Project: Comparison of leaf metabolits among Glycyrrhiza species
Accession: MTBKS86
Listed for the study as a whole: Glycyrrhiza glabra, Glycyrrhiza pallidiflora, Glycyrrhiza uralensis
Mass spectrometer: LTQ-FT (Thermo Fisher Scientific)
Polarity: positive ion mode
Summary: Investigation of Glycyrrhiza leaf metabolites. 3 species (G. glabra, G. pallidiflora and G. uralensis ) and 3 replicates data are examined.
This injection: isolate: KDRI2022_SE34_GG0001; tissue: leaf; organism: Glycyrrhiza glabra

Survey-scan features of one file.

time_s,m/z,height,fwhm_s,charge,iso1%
2152,669.203,2.3e6,9,1,41
2152,669.173,4.8e5,9,1,32
2155,549.124,3.0e5,8,1,32
2155,433.113,1.7e5,8,-,-
2158,634.243,1.1e6,8,1,47
2158,634.216,2.3e5,8,1,41
2158,1105.581,1.6e5,10,1,50
2165,926.367,3.8e5,9,1,47
2165,931.323,2.3e5,9,1,41
2165,909.340,2.1e5,9,1,45
2165,891.330,1.9e5,9,1,45
2167,828.293,2.5e5,9,1,40
2167,811.267,2.2e5,9,1,45
2167,751.246,1.9e5,10,1,43
2170,376.038,2.4e5,10,-,-
2170,482.203,2.2e5,7,1,22
2171,235.181,1.5e5,69,-,-
2173,837.246,2.0e5,10,1,36
2173,1058.410,2.0e5,8,1,42
2174,488.257,1.5e5,7,-,-
2176,1031.505,2.0e5,8,1,49
2176,1026.549,1.8e5,7,1,48
2176,527.239,1.7e5,8,1,26
2178,527.247,1.6e6,11,1,23
2178,522.291,9.1e5,10,1,21
2178,487.254,8.8e5,10,1,25
2178,505.265,5.1e5,10,1,29
2178,527.228,2.3e5,10,1,21
2178,522.273,1.5e5,8,1,23
2181,721.220,1.9e5,8,1,29
2182,755.205,3.6e6,10,1,43
2182,755.166,9.3e5,10,1,34
2182,662.239,8.9e5,8,1,26
2182,755.190,6.3e5,10,1,31
2182,376.038,2.6e5,35,1,20
2182,377.592,2.1e5,6,2,36
2182,377.602,1.9e5,10,2,39
2184,777.186,2.2e5,14,1,47
2184,519.114,1.5e5,9,1,27
2186,634.243,1.6e5,9,1,54
